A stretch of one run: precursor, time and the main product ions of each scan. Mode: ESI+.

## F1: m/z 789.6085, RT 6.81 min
# strong, >15%
184.0730; 789.6072
# weak, <15%
124.9997; 185.0763; 186.0776; 187.0805; 787.0873

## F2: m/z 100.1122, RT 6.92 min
# strong, >15%
55.0583; 83.0884; 100.1154
# weak, <15%
53.0432; 54.8913; 58.0679; 67.0572

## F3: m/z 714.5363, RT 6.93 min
# strong, >15%
337.2759; 378.2775; 714.5430
# weak, <15%
100.1139; 263.2350; 275.2694; 280.3012; 293.2712; 293.2895; 325.2705; 339.2773; 364.2615; 376.2621; 452.3138; 460.2815; 555.5148; 573.5214; 696.5256

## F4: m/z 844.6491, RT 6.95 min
# strong, >15%
786.5998; 844.6455
# weak, <15%
184.0735; 603.5285; 604.5369; 744.5775; 745.5585

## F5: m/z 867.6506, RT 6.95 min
# strong, >15%
627.5351; 768.5516; 807.4996; 867.6584
# weak, <15%
184.0740; 341.3096; 464.3091; 682.5881; 763.4495; 764.4588; 764.5025; 780.6021; 808.5035; 809.5800; 809.6393; 811.6033; 824.5265; 834.5867

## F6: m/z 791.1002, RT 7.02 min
# strong, >15%
184.0731; 606.5516; 746.6085; 747.6076; 768.5902; 769.5920; 791.0961
# weak, <15%
146.9807; 185.0757; 605.5533; 605.5739; 651.5334; 652.5299; 709.5144; 710.5175; 775.5112; 776.5051; 776.5333

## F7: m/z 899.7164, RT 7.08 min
# strong, >15%
812.6152
# weak, <15%
184.0725; 800.6224; 817.5641; 817.5952; 841.6288; 841.6548

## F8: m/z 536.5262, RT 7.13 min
# strong, >15%
264.2676; 265.2719; 536.5325
# weak, <15%
249.2493; 252.2710; 253.2737; 254.2783; 266.2755; 271.2808; 282.2786; 283.2815; 284.2900; 506.5178; 506.5357; 518.5182

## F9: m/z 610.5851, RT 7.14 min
# strong, >15%
610.5875
# weak, <15%
59.0634; 264.2629; 311.2687; 312.2620; 313.2585; 313.2747; 337.2697; 337.2982; 338.2724; 339.2767; 534.5232; 535.5098; 552.5171; 575.4908; 592.5640; 593.4937; 593.5247

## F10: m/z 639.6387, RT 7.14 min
# strong, >15%
88.1130; 534.5291; 639.6351
# weak, <15%
264.2669; 311.2983; 312.3051; 504.4968; 522.5089; 540.5297; 552.5308; 622.3217; 622.3402

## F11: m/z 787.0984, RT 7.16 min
# strong, >15%
184.0735
# weak, <15%
86.0967; 125.0002; 185.0768; 762.6020; 763.6010; 768.6316; 784.5837; 785.5806; 787.0901

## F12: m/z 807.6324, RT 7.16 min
# strong, >15%
748.5599; 807.6311
# weak, <15%
184.0731; 579.5347; 624.5669; 720.5540; 796.6146

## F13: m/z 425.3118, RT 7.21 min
# strong, >15%
162.9458; 416.3080; 425.3112
# weak, <15%
69.0762; 86.0962; 102.9239; 118.9202; 184.0742; 213.1216; 222.0107; 240.1472; 262.2538; 264.2666; 264.2747; 404.3266

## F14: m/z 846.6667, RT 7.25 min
# strong, >15%
788.6169
# weak, <15%
184.0740

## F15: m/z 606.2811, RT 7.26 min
# strong, >15%
215.1429; 216.1467; 223.0521; 224.0555; 271.2058; 272.2092; 279.1144; 280.1178; 297.1252; 298.1284; 335.1770; 336.1807; 343.0860; 494.1925; 550.2548
# weak, <15%
241.0624; 244.1776; 344.0898

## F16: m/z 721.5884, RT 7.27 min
# strong, >15%
580.5355
# weak, <15%
579.5327

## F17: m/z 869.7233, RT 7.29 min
# strong, >15%
184.0732; 811.6644
# weak, <15%
782.5717; 786.5995; 793.6494; 813.6143

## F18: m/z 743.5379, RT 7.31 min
# strong, >15%
584.5750; 602.5860; 725.5955
# weak, <15%
184.0725; 262.2514; 364.3575; 470.3551; 580.5350; 588.5427; 602.5104; 682.5427; 700.4888; 725.5513

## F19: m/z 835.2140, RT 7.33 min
# strong, >15%
833.6458; 835.2183
# weak, <15%
184.0739; 223.0647; 281.0504; 355.0695; 356.0705; 371.1027; 372.1031; 429.0868; 430.0927; 445.1221; 446.1170; 650.5867; 651.5874; 774.5781; 775.5708; 776.5684

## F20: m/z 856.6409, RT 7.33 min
# strong, >15%
184.0728; 798.6360; 856.6429
# weak, <15%
577.5756; 739.6266; 757.6340; 796.6342; 797.5433

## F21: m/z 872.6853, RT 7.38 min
# strong, >15%
814.6297
# weak, <15%
184.0730

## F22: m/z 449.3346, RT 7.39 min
# strong, >15%
59.0634; 350.3419; 419.3112; 449.3369
# weak, <15%
162.9476; 184.0755; 222.0220; 250.2542; 368.1697; 404.3237; 410.3072; 410.8086; 417.9909; 419.8105; 420.3131

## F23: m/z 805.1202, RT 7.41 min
# strong, >15%
184.0733; 736.5574; 746.6036; 773.6503; 788.6139; 795.6349; 799.6632; 805.1203
# weak, <15%
612.5699; 653.5520; 747.6207; 762.5742; 763.5655; 774.6567; 777.5477; 787.6089; 796.6384; 800.6732

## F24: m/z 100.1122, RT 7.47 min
# strong, >15%
55.0579; 83.0880; 100.1148
# weak, <15%
53.0408

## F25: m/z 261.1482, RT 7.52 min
# strong, >15%
98.9753; 99.9775; 140.0011; 141.0075; 141.0355; 159.0305; 159.0628; 159.9960; 160.0415; 178.0569; 200.0614; 201.0999; 226.1441
# weak, <15%
54.9882; 55.0604; 158.9898

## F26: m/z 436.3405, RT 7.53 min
# strong, >15%
149.0224; 279.1628; 391.2858; 436.3399
# weak, <15%
57.0718; 71.0876; 84.0823; 88.1233; 113.1315; 167.0197; 167.0334; 181.0987; 209.0931; 261.1471; 353.2269; 406.2897; 406.3019; 419.3235

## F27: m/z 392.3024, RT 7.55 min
# strong, >15%
149.0237; 150.0269
# weak, <15%
57.0743; 71.0879; 72.0919; 113.1347; 114.1374; 121.0266; 167.0353; 168.0375; 261.1467; 262.1526; 279.1603; 280.1660

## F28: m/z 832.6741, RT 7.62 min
# strong, >15%
184.0746; 612.6050; 630.6146; 774.6350; 803.1213
# weak, <15%
390.3746; 517.8510; 631.6241; 766.5331; 792.5490; 803.6219; 813.6822

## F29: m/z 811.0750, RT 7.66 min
# strong, >15%
184.0733; 626.5859; 627.5885; 750.5801; 751.5769
# weak, <15%
752.5787; 787.6401; 787.6767

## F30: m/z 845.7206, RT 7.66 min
# strong, >15%
184.0736; 787.6680; 845.7207

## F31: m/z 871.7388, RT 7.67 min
# strong, >15%
184.0729; 813.6828
# weak, <15%
871.7346

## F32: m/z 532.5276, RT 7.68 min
# strong, >15%
143.0158; 151.0955; 329.2141; 515.4119; 532.5288
# weak, <15%
55.0212; 89.0041; 89.0618; 115.0203; 133.0880; 161.0257; 277.2127; 319.2886; 333.3022; 347.2285; 403.2322; 515.3638; 515.4842

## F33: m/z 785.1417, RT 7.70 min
# strong, >15%
184.0734; 782.5613; 782.5809
# weak, <15%
124.9999; 185.0693; 185.0803; 604.5941; 644.5478; 725.5252; 750.5857; 760.5771; 760.6004; 760.6243; 782.6420; 783.0735; 783.5662

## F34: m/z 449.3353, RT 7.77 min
# strong, >15%
59.0631; 350.3407; 449.3415
# weak, <15%
350.3690; 366.1710; 419.3089; 419.3322; 420.3199; 428.8224

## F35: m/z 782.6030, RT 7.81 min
# strong, >15%
641.5849; 782.5929
# weak, <15%
184.0732; 337.2740; 361.2734; 362.2787; 391.3214; 421.3267; 446.3405; 460.2837; 599.5084; 764.6041

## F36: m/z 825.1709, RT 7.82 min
# strong, >15%
184.0734; 776.5913; 777.6015; 813.6815; 814.6851; 825.1688
# weak, <15%
185.0772; 630.6106; 641.6115; 652.6021; 653.6013; 684.6086; 765.6065; 766.5868; 776.5627; 812.6693; 815.6620; 815.6928

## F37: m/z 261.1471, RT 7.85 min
# strong, >15%
98.9767; 99.9800; 140.0001; 141.0040; 141.0372; 159.0339; 160.0014; 160.0364; 177.0747; 201.0600; 201.1010
# weak, <15%
88.1104; 106.0611; 158.9935; 159.0121; 184.1036; 201.0228; 220.0927

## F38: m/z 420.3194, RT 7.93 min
# strong, >15%
162.9465; 411.3138; 420.3212
# weak, <15%
88.1166; 118.9210; 149.0226; 184.0742; 222.0238; 250.2506; 264.2709; 288.1948; 297.0185; 312.9909; 313.0079; 325.0383; 337.2213; 367.3386; 378.2017

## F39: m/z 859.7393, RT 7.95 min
# strong, >15%
184.0728; 801.6811

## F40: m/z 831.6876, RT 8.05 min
# strong, >15%
831.6877
# weak, <15%
184.0735; 185.0767; 186.0809; 576.5087; 650.6478; 651.6444; 668.6675; 669.6602; 690.5783; 732.4938; 771.5249; 775.5439; 788.5627; 813.6933; 824.6508; 824.6718; 825.6784

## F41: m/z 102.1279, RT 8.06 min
# strong, >15%
60.0477; 60.0845; 102.1296
# weak, <15%
53.0047; 57.0731; 58.0677; 59.9013; 72.0830; 74.0986

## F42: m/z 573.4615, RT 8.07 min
# strong, >15%
59.0638; 573.4645
# weak, <15%
100.1148; 183.1492; 555.4858

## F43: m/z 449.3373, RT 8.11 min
# strong, >15%
59.0633; 449.3357
# weak, <15%
206.0428; 287.2135; 350.3422; 410.3324; 410.8298; 414.2933; 414.3033; 419.3410; 419.8288; 428.8313

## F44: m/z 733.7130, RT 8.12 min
# strong, >15%
184.0727; 313.2703; 592.5651; 628.5989; 646.6055; 733.7188
# weak, <15%
88.1150; 184.0888; 282.2799; 314.2750; 314.2887; 420.3249; 553.4587; 610.5999; 616.5912; 628.6277

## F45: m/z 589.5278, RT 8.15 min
# strong, >15%
59.0629; 589.5254
# weak, <15%
445.2893; 553.5881

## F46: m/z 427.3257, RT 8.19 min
# strong, >15%
418.3226; 427.3288
# weak, <15%
86.0947; 100.1119; 101.1113; 118.9206; 162.9479; 184.0780; 185.1188; 222.0213; 264.2691; 295.2023; 308.2136; 376.3968; 406.3247; 412.3257; 418.3601

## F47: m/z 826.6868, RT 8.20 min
# strong, >15%
184.0735; 778.6079; 815.6985
# weak, <15%
646.6348; 654.6161; 685.6185; 779.6094; 808.6984; 816.7043

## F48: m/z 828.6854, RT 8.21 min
# strong, >15%
630.6182; 648.6288; 810.6818; 828.6873
# weak, <15%
184.0734; 252.2685; 264.2688; 282.2787; 384.3843; 618.6180; 632.6342; 666.6390

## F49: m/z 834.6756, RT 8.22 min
# strong, >15%
361.2751; 474.3708; 693.6181
# weak, <15%
184.0734; 203.1806; 269.2275; 389.3813; 484.2865; 548.4044; 614.6258; 632.6345; 805.1328; 816.6277

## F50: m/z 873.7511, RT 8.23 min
# strong, >15%
815.6991; 873.7453
# weak, <15%
184.0736; 786.6008; 814.5851

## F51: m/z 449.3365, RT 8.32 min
# strong, >15%
59.0631; 350.3417; 449.3384
# weak, <15%
100.1135; 366.1896; 366.2172; 419.3390; 428.8490

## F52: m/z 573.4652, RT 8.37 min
# strong, >15%
59.0627; 573.4637
# weak, <15%
97.1022; 100.1091; 100.1197; 182.1602; 182.1697; 183.1874; 313.2680; 430.3692; 483.3124; 513.2167; 538.5242

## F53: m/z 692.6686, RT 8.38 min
# strong, >15%
593.5987; 674.6469; 692.6636
# weak, <15%
59.0631; 88.1127; 100.1160; 280.2581; 280.2690; 309.3248; 337.2781; 454.4261; 577.5073; 630.6168; 643.5823; 657.5317; 657.5778; 675.5667; 675.6694

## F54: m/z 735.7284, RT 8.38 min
# strong, >15%
88.1135; 630.6182; 735.7330
# weak, <15%
184.0760; 252.2743; 264.2685; 282.2772; 612.6036; 618.6031; 618.6234; 636.6317; 648.6281; 733.3870

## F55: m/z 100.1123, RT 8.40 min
# strong, >15%
55.0575; 83.0873; 100.1139
# weak, <15%
53.0417

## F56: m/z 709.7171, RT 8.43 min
# strong, >15%
88.1134; 604.6019; 622.6143; 709.7160
# weak, <15%
236.2389; 252.2686; 264.2688; 282.2801; 574.5972; 586.5916; 632.6210

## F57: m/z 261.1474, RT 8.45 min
# strong, >15%
98.9762; 99.9785; 140.0009; 141.0074; 141.0431; 158.9935; 159.0327; 160.0008; 160.0367; 201.0652
# weak, <15%
54.9889; 88.1124; 200.9730; 201.0110; 201.0208; 201.0491; 219.1226; 219.1668

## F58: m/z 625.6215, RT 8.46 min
# strong, >15%
607.6100; 625.6188
# weak, <15%
225.2384; 236.2376; 237.2428; 238.2456; 239.2483; 255.2507; 264.2684; 265.2730; 266.2772; 283.2798; 340.2962; 580.6061; 589.5962; 590.5562; 605.6071; 608.5591

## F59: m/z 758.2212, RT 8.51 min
# strong, >15%
281.0512; 503.1077; 758.2196
# weak, <15%
147.0653; 184.0735; 207.0327; 221.0841; 266.9986; 295.1033; 326.9648; 341.0180; 355.0702; 369.1223; 415.0360; 429.0890; 474.9976; 741.1960; 755.8026

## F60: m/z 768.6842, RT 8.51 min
# strong, >15%
88.1126; 184.0728; 282.2781; 389.3068; 627.5316; 768.6865
# weak, <15%
279.0947; 308.3034; 310.3062; 332.2950; 363.2947; 495.4096; 523.4474; 577.5189; 579.5413; 651.6364; 708.5762; 750.5435

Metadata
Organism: Homo sapiens
Treatment: peak exercise
Material: plasma
Method: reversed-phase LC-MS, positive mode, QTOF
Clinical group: scleroderma, low risk of PAH
Data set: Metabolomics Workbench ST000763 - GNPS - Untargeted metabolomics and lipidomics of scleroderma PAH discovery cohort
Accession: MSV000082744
